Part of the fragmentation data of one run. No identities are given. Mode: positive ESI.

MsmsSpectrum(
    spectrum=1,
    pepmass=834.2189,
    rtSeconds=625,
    peakList=[(223.0637, 132), (281.0518, 234), (285.0018, 156), (297.0777, 122), (299.0671, 406), (355.0714, 1000), (356.0706, 185), (357.0598, 157), (359.0326, 142), (371.1041, 150)]
)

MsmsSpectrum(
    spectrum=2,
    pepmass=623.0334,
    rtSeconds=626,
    peakList=[(331.9560, 189), (351.9599, 191), (353.9600, 147), (393.9809, 177), (455.9908, 219), (477.9958, 221), (540.0068, 910), (541.0007, 178), (558.0196, 206), (623.0333, 1000)]
)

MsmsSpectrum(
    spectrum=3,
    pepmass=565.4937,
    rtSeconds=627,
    peakList=[(227.0307, 272), (241.0482, 202), (282.2773, 836), (299.3057, 1000), (438.2843, 224), (561.5281, 202), (562.5227, 659), (563.5215, 213), (563.5491, 245), (565.5004, 438)]
)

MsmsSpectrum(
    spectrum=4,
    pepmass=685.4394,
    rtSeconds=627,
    peakList=[(162.9854, 140), (219.0088, 107), (292.1245, 106), (383.2209, 111), (401.2548, 116), (439.2917, 114), (447.2994, 103), (455.2846, 137), (559.5165, 132), (685.4387, 1000)]
)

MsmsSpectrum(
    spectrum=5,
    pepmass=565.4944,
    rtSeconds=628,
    peakList=[(229.0354, 156), (282.2800, 1000), (283.2835, 481), (299.3035, 417), (327.3415, 158), (387.2079, 156), (562.5287, 953), (563.3423, 291), (563.5348, 283), (565.4962, 262)]
)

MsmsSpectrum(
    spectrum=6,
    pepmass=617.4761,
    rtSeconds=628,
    peakList=[(233.0763, 34), (282.2657, 39), (541.0339, 34), (559.3735, 51), (559.5156, 1000), (560.5198, 377), (561.5277, 78), (614.0821, 43)]
)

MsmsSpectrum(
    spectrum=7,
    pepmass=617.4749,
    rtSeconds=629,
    peakList=[(130.1566, 52), (212.0601, 44), (214.1112, 47), (492.3287, 49), (540.0100, 105), (558.0467, 45), (559.3832, 53), (559.5176, 1000), (560.5229, 347), (561.5270, 80)]
)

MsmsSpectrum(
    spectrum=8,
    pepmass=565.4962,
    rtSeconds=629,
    peakList=[(116.9744, 177), (213.0474, 143), (281.2924, 229), (282.2797, 498), (299.3008, 353), (330.8401, 177), (519.3585, 129), (537.5332, 131), (562.5274, 1000), (563.5322, 299)]
)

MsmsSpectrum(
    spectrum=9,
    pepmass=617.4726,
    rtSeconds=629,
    peakList=[(211.0875, 59), (393.9733, 59), (478.0084, 59), (558.0165, 62), (559.5169, 1000), (559.6255, 62), (559.6651, 59), (560.5205, 228), (561.5301, 71), (615.5062, 53)]
)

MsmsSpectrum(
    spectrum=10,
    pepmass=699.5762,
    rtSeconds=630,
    peakList=[(299.0706, 97), (313.2061, 104), (355.0630, 79), (559.5138, 227), (560.5157, 429), (561.5259, 100), (641.5008, 89), (679.1017, 98), (696.5151, 85), (699.5716, 1000)]
)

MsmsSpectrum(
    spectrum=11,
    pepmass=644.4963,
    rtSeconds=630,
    peakList=[(152.9969, 157), (228.9968, 160), (257.2722, 162), (317.2318, 155), (500.4900, 202), (538.3768, 166), (559.5208, 1000), (560.5138, 400), (601.0258, 157), (641.4387, 172)]
)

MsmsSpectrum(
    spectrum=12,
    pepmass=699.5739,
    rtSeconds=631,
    peakList=[(109.1057, 69), (201.0539, 53), (283.1763, 56), (312.2979, 49), (409.0474, 54), (559.5136, 99), (560.5214, 112), (629.5316, 76), (671.4441, 58), (699.5753, 1000)]
)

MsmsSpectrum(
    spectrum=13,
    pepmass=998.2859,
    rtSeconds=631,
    peakList=[(299.0623, 294), (341.0189, 221), (355.0716, 1000), (356.0726, 291), (357.0696, 194), (359.0294, 251), (371.1028, 473), (429.0909, 395), (430.0880, 164), (445.1200, 162)]
)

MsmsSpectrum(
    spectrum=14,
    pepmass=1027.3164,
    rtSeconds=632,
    peakList=[(136.9997, 245), (359.0564, 295), (434.0665, 233), (467.0939, 287), (509.0909, 297), (541.1176, 1000), (542.1329, 509), (543.1114, 402), (581.1079, 309), (615.1542, 276)]
)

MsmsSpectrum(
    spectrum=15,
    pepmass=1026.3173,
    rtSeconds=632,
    peakList=[(147.0677, 175), (293.9604, 165), (467.1148, 334), (468.0931, 255), (498.9534, 234), (510.0995, 183), (541.1236, 1000), (542.1102, 326), (543.1156, 805), (615.1411, 214)]
)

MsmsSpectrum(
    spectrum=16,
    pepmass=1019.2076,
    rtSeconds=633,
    peakList=[(117.0919, 88), (149.0566, 103), (175.1328, 60), (331.7405, 75), (349.2695, 81), (466.3305, 67), (505.3528, 67), (914.9649, 73), (1017.7018, 208), (1019.2144, 1000)]
)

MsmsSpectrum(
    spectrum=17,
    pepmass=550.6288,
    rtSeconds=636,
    peakList=[(137.1314, 810), (153.0819, 753), (181.0506, 629), (189.0156, 819), (192.0836, 1000), (211.0634, 943), (298.3266, 686), (303.1951, 638), (351.0664, 705), (511.4216, 619)]
)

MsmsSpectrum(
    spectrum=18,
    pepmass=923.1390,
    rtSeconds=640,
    peakList=[(157.1210, 135), (157.1548, 159), (158.1329, 115), (177.1188, 157), (216.1545, 151), (281.0617, 159), (355.0649, 170), (429.0942, 114), (431.0861, 128), (923.1376, 1000)]
)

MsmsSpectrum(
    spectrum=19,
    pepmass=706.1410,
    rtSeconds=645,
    peakList=[(186.1260, 123), (286.1111, 101), (356.0477, 89), (560.5302, 109), (572.5316, 145), (687.1249, 117), (690.4476, 148), (690.7744, 90), (703.4216, 91), (706.1419, 1000)]
)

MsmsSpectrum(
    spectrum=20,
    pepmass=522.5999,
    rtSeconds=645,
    peakList=[(198.0436, 1000), (258.1101, 602), (317.0120, 480), (320.0561, 480), (327.1625, 341), (358.1460, 528), (410.9923, 724), (445.7901, 463), (479.1413, 423), (479.4144, 333)]
)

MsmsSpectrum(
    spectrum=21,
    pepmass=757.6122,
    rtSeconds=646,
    peakList=[(192.1328, 87), (325.2766, 76), (390.2015, 73), (466.1689, 96), (599.2548, 78), (692.5665, 78), (717.0475, 143), (755.1929, 78), (755.4803, 240), (757.6217, 1000)]
)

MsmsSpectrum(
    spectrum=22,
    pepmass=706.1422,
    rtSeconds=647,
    peakList=[(115.9658, 90), (169.0857, 67), (287.1787, 81), (313.1997, 60), (354.0131, 70), (430.0802, 61), (533.0089, 61), (560.5249, 103), (703.4089, 64), (706.1454, 1000)]
)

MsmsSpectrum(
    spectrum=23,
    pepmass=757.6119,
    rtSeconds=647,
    peakList=[(275.9873, 65), (317.1777, 94), (383.1370, 82), (436.2121, 63), (439.0709, 90), (527.3683, 76), (621.4260, 98), (674.9978, 78), (695.9932, 73), (757.6144, 1000)]
)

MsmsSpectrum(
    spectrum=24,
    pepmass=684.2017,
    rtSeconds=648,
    peakList=[(167.0551, 277), (221.0852, 315), (225.0427, 474), (239.0941, 484), (299.0622, 280), (341.0170, 650), (355.0703, 500), (359.0308, 1000), (360.0329, 276), (429.0893, 471)]
)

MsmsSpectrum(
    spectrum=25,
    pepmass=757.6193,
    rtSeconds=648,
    peakList=[(129.0417, 110), (203.0661, 105), (308.8062, 99), (309.1428, 117), (401.2007, 112), (621.4219, 117), (655.6105, 130), (677.0564, 107), (755.0200, 105), (757.6105, 1000)]
)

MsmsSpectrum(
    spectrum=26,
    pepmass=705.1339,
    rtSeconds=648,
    peakList=[(117.0883, 684), (125.0260, 1000), (175.1361, 921), (197.1179, 860), (356.0690, 701), (377.1945, 701), (472.9750, 701), (541.0026, 728), (583.3736, 746), (636.4536, 737)]
)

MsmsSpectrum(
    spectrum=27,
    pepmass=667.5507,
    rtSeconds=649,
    peakList=[(120.9696, 193), (158.9611, 234), (163.9836, 150), (167.0150, 120), (177.1675, 130), (203.1795, 143), (221.0956, 156), (325.2665, 112), (609.3481, 115), (667.5431, 1000)]
)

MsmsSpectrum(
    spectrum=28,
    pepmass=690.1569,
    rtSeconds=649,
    peakList=[(221.0870, 345), (240.0941, 314), (341.0128, 270), (357.0665, 288), (621.4174, 213), (686.8008, 579), (687.1323, 1000), (687.4727, 413), (687.7917, 256), (690.1652, 176)]
)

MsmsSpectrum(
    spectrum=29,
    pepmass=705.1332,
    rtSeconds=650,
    peakList=[(115.0758, 854), (117.0920, 756), (233.1644, 781), (313.1761, 813), (375.2645, 1000), (389.2531, 886), (415.0313, 976), (479.3454, 667), (510.8473, 675), (702.5369, 675)]
)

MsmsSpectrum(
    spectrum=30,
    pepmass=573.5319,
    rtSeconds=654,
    peakList=[(115.9680, 62), (262.7887, 50), (371.1741, 96), (441.2252, 46), (490.9616, 81), (518.8105, 28), (570.5414, 57), (571.5001, 42), (573.5340, 1000)]
)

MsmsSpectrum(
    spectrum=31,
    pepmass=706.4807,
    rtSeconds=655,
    peakList=[(186.1259, 18), (204.0581, 18), (255.1662, 18), (379.2155, 18), (525.8612, 16), (559.5141, 17), (663.4446, 33), (664.9781, 17), (680.4689, 17), (706.4772, 1000)]
)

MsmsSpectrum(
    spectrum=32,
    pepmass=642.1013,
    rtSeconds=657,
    peakList=[(245.1134, 120), (277.1406, 104), (339.2958, 96), (513.2107, 91), (519.2430, 110), (531.3433, 91), (628.0950, 123), (640.1754, 96), (640.5046, 89), (642.1083, 1000)]
)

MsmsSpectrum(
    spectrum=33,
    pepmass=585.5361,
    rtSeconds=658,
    peakList=[(96.0887, 148), (175.0144, 157), (231.1399, 117), (281.2907, 113), (282.2844, 135), (287.0111, 111), (299.3143, 153), (501.0182, 164), (558.0200, 149), (585.5350, 1000)]
)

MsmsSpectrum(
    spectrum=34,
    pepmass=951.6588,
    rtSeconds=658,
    peakList=[(226.9544, 214), (242.9193, 319), (275.1434, 315), (300.9655, 210), (545.3584, 198), (609.3754, 226), (827.6834, 269), (883.3860, 206), (914.9442, 253), (951.6630, 1000)]
)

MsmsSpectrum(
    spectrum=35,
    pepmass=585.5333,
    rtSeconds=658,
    peakList=[(115.9608, 41), (149.9889, 50), (239.2461, 33), (282.2643, 91), (311.0329, 36), (397.2273, 41), (543.0291, 44), (583.2819, 43), (583.3636, 58), (585.5342, 1000)]
)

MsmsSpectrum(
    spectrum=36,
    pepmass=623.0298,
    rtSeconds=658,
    peakList=[(331.9552, 231), (333.9549, 194), (393.9760, 281), (455.9861, 374), (475.9974, 546), (478.0105, 197), (540.0145, 992), (558.0073, 251), (621.5197, 284), (623.0377, 1000)]
)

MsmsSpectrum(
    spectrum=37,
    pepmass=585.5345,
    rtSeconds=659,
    peakList=[(189.0579, 78), (283.2794, 77), (333.9739, 46), (385.1801, 49), (390.8831, 75), (475.9944, 57), (514.2639, 47), (582.8728, 79), (583.2536, 58), (585.5303, 1000)]
)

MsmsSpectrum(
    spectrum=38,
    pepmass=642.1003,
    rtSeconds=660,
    peakList=[(106.9719, 251), (155.1800, 189), (158.1419, 163), (252.9752, 126), (272.9628, 138), (327.0146, 188), (385.2172, 168), (505.0703, 152), (640.4333, 147), (642.0962, 1000)]
)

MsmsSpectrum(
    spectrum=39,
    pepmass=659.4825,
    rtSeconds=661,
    peakList=[(136.0641, 103), (173.0758, 184), (255.1457, 134), (299.2655, 162), (343.2171, 157), (356.2204, 127), (589.4754, 310), (591.4956, 1000), (592.5040, 251), (592.5389, 175)]
)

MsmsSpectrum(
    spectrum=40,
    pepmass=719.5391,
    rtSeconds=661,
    peakList=[(135.9835, 151), (169.0498, 147), (289.0715, 184), (463.3113, 312), (466.3120, 147), (591.5010, 285), (632.5219, 137), (715.7999, 213), (716.1595, 208), (719.5402, 1000)]
)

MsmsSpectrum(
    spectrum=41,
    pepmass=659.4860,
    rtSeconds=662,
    peakList=[(115.9640, 147), (131.0363, 111), (136.0585, 220), (203.0457, 125), (349.2703, 118), (407.2048, 104), (527.3738, 112), (589.3934, 126), (591.4976, 1000), (592.4885, 173)]
)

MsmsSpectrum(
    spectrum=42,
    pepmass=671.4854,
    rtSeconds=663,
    peakList=[(95.0844, 168), (169.1270, 157), (314.2852, 116), (342.3386, 125), (478.9902, 121), (603.4918, 1000), (604.4906, 550), (605.4973, 171), (624.3861, 162), (632.0665, 120)]
)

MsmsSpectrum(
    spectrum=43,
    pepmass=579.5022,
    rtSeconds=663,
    peakList=[(115.9607, 107), (151.1027, 150), (213.0102, 89), (276.1640, 131), (411.1782, 98), (423.2314, 151), (444.9858, 115), (468.9426, 119), (495.0185, 205), (579.4973, 1000)]
)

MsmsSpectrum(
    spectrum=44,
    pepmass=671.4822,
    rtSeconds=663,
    peakList=[(109.0945, 109), (158.9594, 91), (295.0474, 95), (316.1264, 87), (335.2472, 73), (415.2423, 93), (603.4890, 1000), (604.4926, 176), (668.4446, 93), (669.4461, 92)]
)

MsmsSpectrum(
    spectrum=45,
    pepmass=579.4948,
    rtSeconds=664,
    peakList=[(239.2356, 103), (282.2993, 105), (314.9810, 80), (326.2159, 145), (369.0638, 79), (441.3000, 93), (472.9618, 125), (522.3774, 91), (538.4109, 111), (579.4995, 1000)]
)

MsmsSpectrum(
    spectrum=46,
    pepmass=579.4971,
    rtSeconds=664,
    peakList=[(175.0300, 75), (196.1600, 75), (217.0782, 82), (281.2894, 62), (283.2890, 62), (480.1967, 67), (511.2330, 62), (512.9854, 77), (577.1950, 72), (579.4951, 1000)]
)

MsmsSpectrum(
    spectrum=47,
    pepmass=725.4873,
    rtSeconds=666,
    peakList=[(191.0677, 143), (389.2432, 128), (484.9897, 91), (591.4917, 84), (645.0041, 116), (661.1088, 116), (686.4338, 104), (719.3366, 104), (723.2756, 84), (725.4921, 1000)]
)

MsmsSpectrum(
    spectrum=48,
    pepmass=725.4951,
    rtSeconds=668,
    peakList=[(175.1356, 90), (187.1293, 87), (257.0953, 128), (291.2352, 97), (591.4948, 208), (707.4987, 92), (722.2619, 97), (723.1793, 88), (723.3721, 275), (725.4882, 1000)]
)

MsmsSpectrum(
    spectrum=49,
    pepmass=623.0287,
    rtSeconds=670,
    peakList=[(331.9553, 199), (373.9719, 184), (393.9803, 230), (395.9594, 141), (455.9886, 218), (477.9736, 236), (540.0054, 1000), (558.0215, 329), (621.4131, 279), (623.0377, 858)]
)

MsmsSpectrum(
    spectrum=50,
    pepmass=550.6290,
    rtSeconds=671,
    peakList=[(135.1148, 158), (158.9638, 132), (177.0623, 107), (243.0746, 103), (255.1192, 111), (282.2831, 160), (430.9708, 120), (469.9818, 150), (513.0446, 121), (550.6331, 1000)]
)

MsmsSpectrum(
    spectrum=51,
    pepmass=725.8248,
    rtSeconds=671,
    peakList=[(244.1672, 39), (265.9520, 34), (312.1809, 33), (325.8869, 36), (366.9877, 41), (471.2096, 31), (591.4974, 41), (593.0068, 34), (723.6412, 32), (725.8275, 1000)]
)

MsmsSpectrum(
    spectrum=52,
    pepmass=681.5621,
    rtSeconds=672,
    peakList=[(202.9964, 111), (225.0456, 125), (241.0205, 105), (260.9929, 134), (320.0126, 125), (419.0225, 120), (587.4694, 115), (617.5084, 241), (679.4562, 214), (681.5626, 1000)]
)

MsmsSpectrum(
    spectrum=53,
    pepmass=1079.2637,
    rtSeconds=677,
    peakList=[(302.0613, 148), (355.0530, 158), (356.0717, 142), (357.0757, 153), (358.0692, 176), (373.0967, 143), (447.1099, 169), (1076.7333, 535), (1077.2467, 1000), (1079.2579, 662)]
)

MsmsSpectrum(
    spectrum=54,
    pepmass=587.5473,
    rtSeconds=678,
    peakList=[(174.0874, 71), (226.9466, 127), (306.1256, 119), (324.3311, 90), (336.2205, 93), (368.9755, 82), (432.0965, 130), (545.4554, 116), (547.0254, 99), (587.5479, 1000)]
)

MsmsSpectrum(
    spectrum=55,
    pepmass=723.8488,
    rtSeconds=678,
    peakList=[(101.0978, 375), (186.1319, 437), (215.1469, 730), (380.2373, 547), (383.0567, 441), (431.3722, 375), (525.8478, 453), (685.4448, 1000), (720.5431, 449), (721.5897, 416)]
)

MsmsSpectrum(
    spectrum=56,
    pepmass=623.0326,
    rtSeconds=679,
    peakList=[(274.9371, 250), (413.9872, 220), (415.9729, 242), (456.0025, 317), (475.9940, 186), (477.9856, 470), (540.0057, 938), (558.0079, 350), (621.4089, 235), (623.0355, 1000)]
)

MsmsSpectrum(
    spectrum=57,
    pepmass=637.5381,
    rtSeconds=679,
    peakList=[(164.0122, 149), (214.1620, 73), (235.1301, 122), (283.2554, 90), (303.1633, 108), (327.1285, 107), (567.0261, 71), (570.3792, 131), (578.9728, 73), (637.5365, 1000)]
)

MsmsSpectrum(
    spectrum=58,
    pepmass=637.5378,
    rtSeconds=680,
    peakList=[(97.1050, 110), (289.9185, 85), (364.1747, 71), (386.2186, 62), (396.0215, 83), (414.9818, 75), (419.0084, 73), (435.0930, 58), (568.9973, 59), (637.5402, 1000)]
)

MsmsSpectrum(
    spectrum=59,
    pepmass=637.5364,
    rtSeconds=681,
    peakList=[(177.1605, 833), (195.0441, 726), (215.0666, 833), (245.0778, 1000), (431.2609, 784), (499.2716, 637), (544.9191, 735), (569.3533, 784), (590.8881, 774), (635.1400, 853)]
)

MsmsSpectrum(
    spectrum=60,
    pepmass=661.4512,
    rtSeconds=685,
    peakList=[(99.0769, 456), (136.0635, 332), (239.1747, 310), (286.9965, 296), (293.1867, 292), (347.2589, 303), (451.2592, 343), (595.9505, 310), (621.9517, 296), (661.4459, 1000)]
)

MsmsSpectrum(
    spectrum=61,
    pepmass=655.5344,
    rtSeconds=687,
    peakList=[(148.1180, 43), (150.1053, 40), (309.3211, 58), (359.0928, 36), (360.9276, 40), (448.9786, 37), (587.5488, 1000), (588.5548, 381), (589.5638, 175), (652.4666, 50)]
)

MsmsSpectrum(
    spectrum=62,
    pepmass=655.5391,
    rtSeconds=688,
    peakList=[(310.3114, 58), (339.2593, 30), (587.5498, 1000), (588.5541, 540), (589.5511, 126)]
)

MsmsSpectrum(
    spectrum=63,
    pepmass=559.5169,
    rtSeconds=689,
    peakList=[(253.9736, 111), (282.2878, 85), (346.0945, 66), (362.3971, 87), (419.9949, 63), (423.1508, 86), (479.3836, 68), (489.0451, 93), (515.3101, 73), (559.5161, 1000)]
)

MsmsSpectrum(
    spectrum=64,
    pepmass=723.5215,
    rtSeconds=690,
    peakList=[(467.3124, 36), (587.5511, 1000), (588.5502, 371), (589.5472, 78)]
)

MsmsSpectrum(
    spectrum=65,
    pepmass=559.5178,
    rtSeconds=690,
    peakList=[(187.0995, 116), (229.0539, 148), (282.2723, 194), (327.3332, 82), (334.9406, 122), (423.1097, 141), (493.3541, 103), (554.7349, 90), (557.4534, 119), (559.5158, 1000)]
)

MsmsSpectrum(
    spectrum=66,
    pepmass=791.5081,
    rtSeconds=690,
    peakList=[(158.9638, 439), (226.9502, 198), (227.9550, 89), (236.8989, 83), (298.9948, 107), (327.1062, 101), (587.5470, 1000), (588.5485, 581), (589.5698, 121), (669.5720, 89)]
)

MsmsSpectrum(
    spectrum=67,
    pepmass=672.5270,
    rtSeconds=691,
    peakList=[(254.0858, 52), (418.9635, 73), (441.0093, 60), (587.5449, 1000), (588.5492, 334), (589.5497, 62), (590.5321, 55), (640.4091, 89), (669.4249, 194), (669.9301, 74)]
)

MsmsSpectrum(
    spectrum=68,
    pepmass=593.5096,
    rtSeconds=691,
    peakList=[(225.9753, 120), (281.2846, 110), (283.8224, 101), (299.2994, 207), (317.3057, 100), (550.9689, 97), (590.5595, 1000), (591.3792, 100), (591.5589, 208), (593.5131, 884)]
)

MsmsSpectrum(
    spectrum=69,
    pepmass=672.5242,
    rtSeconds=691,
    peakList=[(252.9454, 74), (258.1270, 83), (587.5469, 1000), (588.5483, 331), (589.5469, 335), (606.5090, 83), (641.4381, 125), (668.1019, 106), (669.4308, 75), (670.9161, 106)]
)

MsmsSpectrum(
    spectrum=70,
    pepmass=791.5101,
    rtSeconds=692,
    peakList=[(140.0655, 99), (158.9630, 158), (226.9519, 202), (543.1180, 104), (546.4213, 133), (587.5480, 1000), (588.5435, 452), (589.5391, 183), (616.1309, 125), (789.5190, 112)]
)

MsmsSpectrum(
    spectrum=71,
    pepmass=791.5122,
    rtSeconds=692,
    peakList=[(202.0167, 147), (374.0139, 173), (497.0016, 118), (587.5501, 1000), (588.5444, 468), (721.3350, 151), (726.0351, 165), (745.1767, 171), (788.1646, 116), (789.6288, 130)]
)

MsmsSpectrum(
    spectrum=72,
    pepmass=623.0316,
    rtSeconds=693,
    peakList=[(309.9330, 296), (331.9589, 392), (353.9832, 364), (393.9664, 575), (455.9854, 422), (475.9932, 416), (477.9838, 868), (540.0070, 1000), (558.0174, 493), (602.0303, 299)]
)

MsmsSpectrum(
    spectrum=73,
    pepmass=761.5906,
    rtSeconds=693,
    peakList=[(140.9746, 124), (211.0847, 127), (320.8646, 149), (355.1623, 112), (462.2978, 143), (505.3457, 161), (587.5364, 245), (745.5181, 174), (759.8410, 146), (761.5801, 1000)]
)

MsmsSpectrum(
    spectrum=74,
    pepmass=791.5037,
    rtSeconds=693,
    peakList=[(122.0974, 182), (158.9646, 214), (226.9515, 394), (279.0066, 184), (279.1157, 242), (299.0686, 176), (587.5547, 1000), (588.5524, 255), (624.9437, 162), (789.8886, 252)]
)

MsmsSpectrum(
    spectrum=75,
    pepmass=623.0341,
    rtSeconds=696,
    peakList=[(226.9574, 163), (331.9538, 169), (373.9643, 161), (393.9785, 163), (413.9831, 185), (475.9857, 211), (477.9840, 346), (540.0074, 725), (558.0163, 241), (623.0331, 1000)]
)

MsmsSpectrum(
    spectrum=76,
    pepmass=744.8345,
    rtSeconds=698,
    peakList=[(226.9513, 141), (268.0248, 95), (294.9449, 100), (365.2150, 112), (449.9738, 102), (612.9232, 98), (679.9330, 96), (702.0187, 92), (743.0010, 160), (744.8410, 1000)]
)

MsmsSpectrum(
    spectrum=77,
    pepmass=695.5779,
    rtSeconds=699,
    peakList=[(115.9660, 118), (175.0348, 114), (297.1888, 95), (425.0308, 118), (559.4418, 93), (559.5259, 178), (647.5116, 126), (655.4969, 105), (693.4819, 136), (695.5842, 1000)]
)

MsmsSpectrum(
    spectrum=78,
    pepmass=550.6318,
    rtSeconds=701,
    peakList=[(287.0170, 107), (298.3463, 83), (299.3587, 94), (312.2757, 93), (313.1762, 105), (355.0667, 77), (467.9544, 113), (508.0084, 122), (547.4695, 85), (550.6331, 1000)]
)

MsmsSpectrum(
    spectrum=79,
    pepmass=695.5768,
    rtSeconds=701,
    peakList=[(173.0817, 165), (309.1252, 141), (311.2900, 128), (351.0197, 154), (436.2026, 151), (560.4918, 164), (587.5556, 178), (624.5293, 136), (693.5621, 188), (695.5754, 1000)]
)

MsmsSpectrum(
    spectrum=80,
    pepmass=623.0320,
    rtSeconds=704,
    peakList=[(267.9374, 128), (270.9175, 160), (310.9949, 151), (393.9772, 158), (415.9734, 152), (458.9242, 128), (477.9940, 234), (540.0127, 1000), (583.4580, 130), (623.0383, 794)]
)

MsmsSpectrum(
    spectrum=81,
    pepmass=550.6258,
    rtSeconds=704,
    peakList=[(119.9584, 91), (166.0878, 168), (190.0635, 115), (270.0627, 128), (279.0552, 84), (315.1897, 104), (333.1422, 76), (505.4459, 71), (548.4687, 71), (550.6270, 1000)]
)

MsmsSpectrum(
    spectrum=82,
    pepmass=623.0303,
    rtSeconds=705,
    peakList=[(107.9702, 180), (282.2756, 164), (333.9493, 161), (351.9657, 179), (415.9781, 237), (476.0130, 230), (540.0021, 1000), (620.3524, 284), (621.4187, 172), (623.0327, 951)]
)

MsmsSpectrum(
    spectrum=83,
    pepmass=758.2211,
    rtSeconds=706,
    peakList=[(167.0557, 364), (221.0879, 412), (225.0437, 342), (239.0954, 739), (281.0529, 1000), (282.0477, 335), (299.0662, 704), (341.0208, 495), (359.0278, 607), (430.0962, 379)]
)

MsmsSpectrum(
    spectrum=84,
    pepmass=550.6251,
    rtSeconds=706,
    peakList=[(177.0500, 104), (204.9794, 99), (216.1662, 143), (254.2512, 101), (298.3534, 91), (341.1606, 101), (485.1443, 123), (504.1892, 101), (548.4792, 110), (550.6306, 1000)]
)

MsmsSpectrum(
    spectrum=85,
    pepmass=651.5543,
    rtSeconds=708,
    peakList=[(302.2200, 127), (324.9981, 120), (339.9566, 144), (371.9674, 124), (448.9957, 120), (587.5667, 235), (616.5923, 120), (648.7905, 162), (649.4583, 120), (651.5490, 1000)]
)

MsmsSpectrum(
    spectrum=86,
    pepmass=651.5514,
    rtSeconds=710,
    peakList=[(117.9613, 87), (158.9680, 66), (340.9674, 67), (363.0181, 91), (418.9916, 84), (450.0101, 81), (520.9930, 111), (559.9311, 84), (649.4515, 109), (651.5530, 1000)]
)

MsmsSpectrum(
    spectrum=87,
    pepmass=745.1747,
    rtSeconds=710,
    peakList=[(117.0927, 45), (175.0376, 41), (186.1229, 85), (215.1429, 48), (233.1855, 48), (313.1938, 47), (577.0008, 41), (676.4558, 79), (743.2094, 41), (745.1699, 1000)]
)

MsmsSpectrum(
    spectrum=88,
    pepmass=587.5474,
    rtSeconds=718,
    peakList=[(129.9920, 41), (173.0372, 17), (216.0904, 16), (248.9612, 18), (277.1686, 29), (295.9916, 19), (301.2291, 20), (431.1677, 16), (574.3712, 23), (587.5475, 1000)]
)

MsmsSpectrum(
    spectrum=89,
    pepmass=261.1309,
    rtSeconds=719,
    peakList=[(124.0866, 101), (154.0932, 106), (157.8573, 140), (162.0994, 91), (167.0706, 98), (183.0897, 83), (190.0919, 81), (194.1013, 105), (219.1229, 117), (261.1304, 1000)]
)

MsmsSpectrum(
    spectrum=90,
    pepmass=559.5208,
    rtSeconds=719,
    peakList=[(158.9619, 110), (253.8767, 110), (271.1096, 111), (283.0490, 98), (321.1044, 115), (460.3825, 127), (495.3019, 140), (514.4417, 140), (515.3156, 95), (559.5140, 1000)]
)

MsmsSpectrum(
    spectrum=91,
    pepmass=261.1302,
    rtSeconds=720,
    peakList=[(191.1668, 83), (215.0970, 48), (259.1053, 48), (261.1319, 1000)]
)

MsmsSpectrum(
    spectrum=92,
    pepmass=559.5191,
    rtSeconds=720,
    peakList=[(171.0154, 117), (226.9454, 58), (243.0442, 73), (313.0168, 98), (423.1422, 76), (462.2979, 82), (471.7858, 69), (515.3425, 59), (542.5089, 80), (559.5159, 1000)]
)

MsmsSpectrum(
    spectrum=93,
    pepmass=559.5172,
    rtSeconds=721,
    peakList=[(107.9652, 69), (169.9929, 69), (257.0612, 96), (357.0216, 84), (383.0158, 96), (471.3604, 93), (478.9823, 59), (495.0519, 64), (515.3185, 99), (559.5147, 1000)]
)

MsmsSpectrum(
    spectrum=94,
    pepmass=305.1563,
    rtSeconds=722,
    peakList=[(138.9397, 96), (176.1192, 123), (212.2436, 80), (305.1591, 1000)]
)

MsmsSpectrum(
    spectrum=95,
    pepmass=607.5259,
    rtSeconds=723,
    peakList=[(160.9915, 121), (169.0060, 100), (266.9708, 108), (267.9303, 105), (272.2372, 98), (364.3565, 97), (461.3104, 103), (493.0822, 106), (541.2938, 99), (607.5279, 1000)]
)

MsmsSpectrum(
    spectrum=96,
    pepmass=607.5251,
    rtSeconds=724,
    peakList=[(170.9739, 145), (281.2955, 83), (300.9649, 70), (391.1249, 67), (425.8982, 97), (437.0561, 97), (442.2185, 124), (495.0504, 72), (605.4097, 193), (607.5255, 1000)]
)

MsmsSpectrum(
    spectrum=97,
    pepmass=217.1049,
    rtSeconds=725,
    peakList=[(170.0993, 117), (215.1247, 112), (217.1033, 1000)]
)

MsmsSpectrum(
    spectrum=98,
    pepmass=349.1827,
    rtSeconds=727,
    peakList=[(281.1415, 89), (291.2236, 84), (303.1249, 86), (306.9996, 83), (347.1674, 140), (347.2284, 86), (349.1828, 1000)]
)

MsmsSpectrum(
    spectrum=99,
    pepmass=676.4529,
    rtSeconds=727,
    peakList=[(375.0604, 71), (376.2525, 68), (398.2323, 125), (416.9634, 81), (420.2177, 1000), (421.2195, 134), (544.3442, 68), (673.5819, 64), (673.9633, 78), (676.4543, 516)]
)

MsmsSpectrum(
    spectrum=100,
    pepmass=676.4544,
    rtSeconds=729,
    peakList=[(123.1166, 44), (125.0579, 58), (162.0207, 46), (399.2411, 38), (420.2166, 1000), (421.2134, 108), (422.2184, 79), (530.5153, 42), (639.3959, 35), (676.4533, 488)]
)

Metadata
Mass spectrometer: maXis
Run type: blank
Method: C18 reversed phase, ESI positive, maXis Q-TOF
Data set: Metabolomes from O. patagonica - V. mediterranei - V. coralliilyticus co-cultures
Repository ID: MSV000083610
